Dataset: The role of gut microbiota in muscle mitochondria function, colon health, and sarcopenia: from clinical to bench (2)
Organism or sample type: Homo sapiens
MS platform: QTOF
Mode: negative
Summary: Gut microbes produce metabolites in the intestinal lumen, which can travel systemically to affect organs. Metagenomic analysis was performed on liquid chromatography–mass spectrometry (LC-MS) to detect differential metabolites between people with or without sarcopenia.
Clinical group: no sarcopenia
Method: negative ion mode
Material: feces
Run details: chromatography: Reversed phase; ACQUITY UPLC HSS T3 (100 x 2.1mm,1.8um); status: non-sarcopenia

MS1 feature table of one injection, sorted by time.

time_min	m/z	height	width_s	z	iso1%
7.99	877.529	7.0e2	2	-	-
7.99	335.091	4.1e2	3	-	-
7.99	247.892	3.8e2	7	-	-
8.00	493.292	5.0e2	86	-	-
8.00	408.205	4.8e2	7	-	-
8.01	492.279	8.8e2	4	-	-
8.01	270.974	4.1e2	12	-	-
8.01	496.220	3.8e2	4	-	-
8.01	191.857	2.3e2	2	-	-
8.02	450.261	1.5e3	4	1	29
8.02	465.260	3.8e2	2	-	-
8.02	449.250	3.6e2	6	-	-
8.03	98.957	2.7e2	3	-	-
8.04	197.906	1.1e3	41	-	-
8.04	173.012	3.6e2	5	-	-
8.06	255.196	2.8e2	7	-	-
8.07	463.245	7.9e2	3	-	-
8.07	353.268	5.4e2	4	-	-
8.07	487.289	4.0e2	3	-	-
8.07	119.948	3.3e2	6	-	-
8.07	191.858	2.6e2	4	-	-
8.07	407.256	9.6e2	3	-	-
8.07	431.300	6.2e2	3	-	-
8.07	639.409	5.9e2	3	-	-
8.08	198.907	4.4e2	6	-	-
8.08	199.170	3.0e2	3	-	-
8.09	420.201	2.8e2	5	-	-
8.09	770.861	2.5e2	3	-	-
8.11	538.326	5.0e2	9	-	-
8.12	416.264	1.5e3	5	1	24
8.12	413.290	1.2e3	5	1	26
8.12	783.575	1.1e3	2	1	55
8.12	476.262	6.8e2	2	-	-
8.12	473.287	5.4e2	2	-	-
8.12	449.244	5.1e2	3	-	-
8.12	389.245	1.4e3	5	1	30
8.12	145.865	3.8e2	8	-	-
8.14	430.243	5.2e2	12	-	-
8.14	407.255	4.9e2	3	-	-
8.14	536.228	4.5e2	3	-	-
8.14	499.308	3.4e2	6	-	-
8.15	899.512	3.6e2	2	-	-
8.15	556.347	3.2e2	4	-	-
8.16	523.238	1.4e3	4	1	29
8.16	496.219	6.0e2	3	-	-
8.16	183.175	4.6e2	41	-	-
8.16	467.246	3.7e2	4	-	-
8.17	634.888	3.6e2	22	-	-
8.17	244.199	2.9e2	6	-	-
8.18	199.170	3.5e2	8	-	-
8.19	471.295	5.4e2	5	-	-
8.19	548.320	5.0e2	3	-	-
8.20	315.253	7.6e2	4	-	-
8.20	119.947	3.7e2	5	-	-
8.20	270.974	3.2e2	3	-	-
8.22	257.211	3.5e2	7	-	-
8.22	241.181	7.6e2	35	-	-
8.22	433.295	6.3e2	2	-	-
8.22	496.290	5.9e2	3	-	-
8.22	198.907	3.9e2	3	-	-
8.22	523.308	3.8e2	8	-	-
8.23	351.087	1.1e3	3	-	-
8.23	293.211	4.4e2	2	-	-
8.23	770.860	3.3e2	9	-	-
8.24	343.154	2.4e2	4	-	-
8.25	470.238	7.5e2	3	1	47
8.25	285.206	6.3e2	2	-	-
8.25	434.273	4.8e2	3	-	-
8.26	473.287	6.3e2	3	-	-
8.26	819.559	6.1e2	2	-	-
8.27	449.243	1.5e3	5	-	-
8.27	531.201	4.9e2	3	-	-
8.27	511.232	4.0e2	5	-	-
8.27	451.240	4.9e2	5	-	-
8.27	477.226	3.2e2	6	-	-
8.27	555.222	2.8e2	4	-	-
8.28	552.125	1.0e3	4	-	-
8.28	554.122	9.5e2	4	-	-
8.28	143.868	5.0e2	9	-	-
8.28	884.518	4.2e2	3	-	-
8.28	189.861	3.3e2	2	-	-
8.29	216.880	1.2e3	5	-	-
8.29	516.148	5.7e2	4	-	-
8.29	847.536	5.3e2	4	-	-
8.29	821.530	4.8e2	2	-	-
8.29	145.865	4.2e2	4	-	-
8.29	539.244	3.9e2	2	-	-
8.29	575.191	3.9e2	2	-	-
8.29	557.312	3.6e2	4	-	-
8.29	556.120	3.1e2	3	-	-
8.29	191.858	3.1e2	2	-	-
8.30	573.194	1.0e3	4	-	-
8.30	216.853	4.1e2	3	-	-
8.30	212.910	3.0e2	6	-	-
8.31	422.266	9.9e2	3	-	-
8.31	553.127	2.9e2	3	-	-
8.32	434.266	1.0e3	3	-	-
8.32	850.608	6.0e2	3	1	84
8.34	709.502	7.9e2	3	-	-
8.34	534.265	7.2e2	3	-	-
8.35	550.328	1.4e3	4	-	-
8.35	435.330	1.1e3	4	-	-
8.35	779.543	9.7e2	3	1	40
8.35	895.659	9.4e2	3	-	-
8.35	896.664	9.0e2	3	1	50
8.35	892.588	8.1e2	4	1	76
8.36	378.248	1.2e3	3	-	-
8.36	534.303	7.5e2	3	1	48
8.36	498.325	5.3e2	3	-	-
8.36	474.248	4.5e2	3	-	-
8.36	576.251	3.8e2	2	-	-
8.36	597.177	3.6e2	3	-	-
8.36	353.228	3.5e2	2	-	-
8.36	495.300	3.1e2	3	-	-
8.36	351.230	1.2e3	3	-	-
8.36	253.142	7.1e2	4	-	-
8.37	551.331	6.7e2	4	-	-
8.37	494.294	5.8e2	5	-	-
8.37	392.171	5.4e2	3	-	-
8.37	329.175	5.1e2	4	-	-
8.37	497.293	4.7e2	22	-	-
8.37	432.311	3.6e2	2	-	-
8.37	60.988	3.1e2	4	-	-
8.38	470.237	4.8e2	2	-	-
8.38	201.802	4.2e2	49	-	-
8.38	377.232	4.1e2	3	-	-
8.38	518.338	3.4e2	2	-	-
8.39	485.325	1.0e3	3	-	-
8.41	472.252	3.6e2	4	-	-
8.41	387.229	2.7e2	3	-	-
8.41	341.103	5.3e2	2	-	-
8.41	414.249	4.7e2	4	-	-
8.41	770.862	3.4e2	6	-	-
8.41	343.154	2.9e2	4	-	-
8.42	487.341	6.1e2	3	-	-
8.42	243.790	3.3e2	5	-	-
8.43	463.246	5.2e2	3	-	-
8.43	211.000	4.4e2	26	-	-
8.43	160.935	3.8e2	22	-	-
8.44	281.248	3.7e2	11	-	-
8.44	493.291	2.9e2	13	-	-
8.45	222.952	1.1e3	19	-	-
8.45	529.866	4.4e2	47	-	-
8.46	429.283	7.5e2	7	-	-
8.46	192.958	4.8e2	40	-	-
8.46	119.947	3.0e2	7	-	-
8.46	411.214	3.9e2	4	-	-
8.47	405.240	1.1e3	3	-	-
8.48	361.214	1.3e3	3	-	-
8.48	255.232	5.1e2	5	-	-
8.48	552.202	3.6e2	2	-	-
8.48	221.843	3.3e2	11	-	-
8.49	485.302	1.2e3	3	-	-
8.49	512.320	9.3e2	4	1	33
8.49	295.227	5.4e2	5	-	-
8.49	363.211	4.3e2	2	-	-
8.49	487.296	4.3e2	6	-	-
8.50	255.197	3.8e2	3	-	-
8.50	455.125	3.1e2	8	-	-
8.51	195.933	4.4e2	28	-	-
8.51	198.907	3.9e2	6	-	-
8.51	102.924	2.6e2	5	-	-
8.52	219.845	4.5e2	17	-	-
8.52	101.925	3.3e2	5	-	-
8.52	143.868	2.5e2	9	-	-
8.53	241.181	8.0e2	26	-	-
8.53	204.970	2.6e2	4	-	-
8.54	245.895	1.4e3	29	-	-
8.54	414.248	6.4e2	5	-	-
8.54	387.230	5.3e2	3	-	-
8.54	255.821	4.4e2	26	-	-
8.54	556.346	3.6e2	5	-	-
8.55	515.303	1.0e3	5	1	27
8.55	225.926	9.8e2	16	-	-
8.55	216.880	8.1e2	28	-	-
8.55	411.274	5.1e2	4	-	-
8.55	143.991	3.1e2	17	-	-
8.56	373.201	5.0e2	3	-	-
8.56	194.989	2.8e2	5	-	-
8.57	453.230	5.1e2	12	-	-
8.57	284.931	4.6e2	22	-	-
8.57	114.948	4.3e2	7	-	-
8.57	257.819	4.3e2	24	-	-
8.57	119.947	3.0e2	3	-	-
8.58	211.946	6.2e2	14	-	-
8.58	216.853	4.2e2	14	-	-
8.59	472.253	1.3e3	4	1	28
8.59	141.016	1.0e3	53	-	-
8.59	445.234	4.9e2	6	-	-
8.59	433.330	4.0e2	2	-	-
8.59	983.990	3.5e2	63	-	-
8.59	469.279	3.5e2	2	-	-
8.60	218.876	5.8e2	29	-	-
8.60	199.902	4.0e2	26	-	-
8.61	243.790	3.3e2	8	-	-
8.61	204.970	2.5e2	3	-	-
8.61	387.229	3.7e2	2	-	-
8.62	210.949	5.3e2	14	-	-
8.62	82.954	3.9e2	24	-	-
8.62	201.905	3.4e2	15	-	-
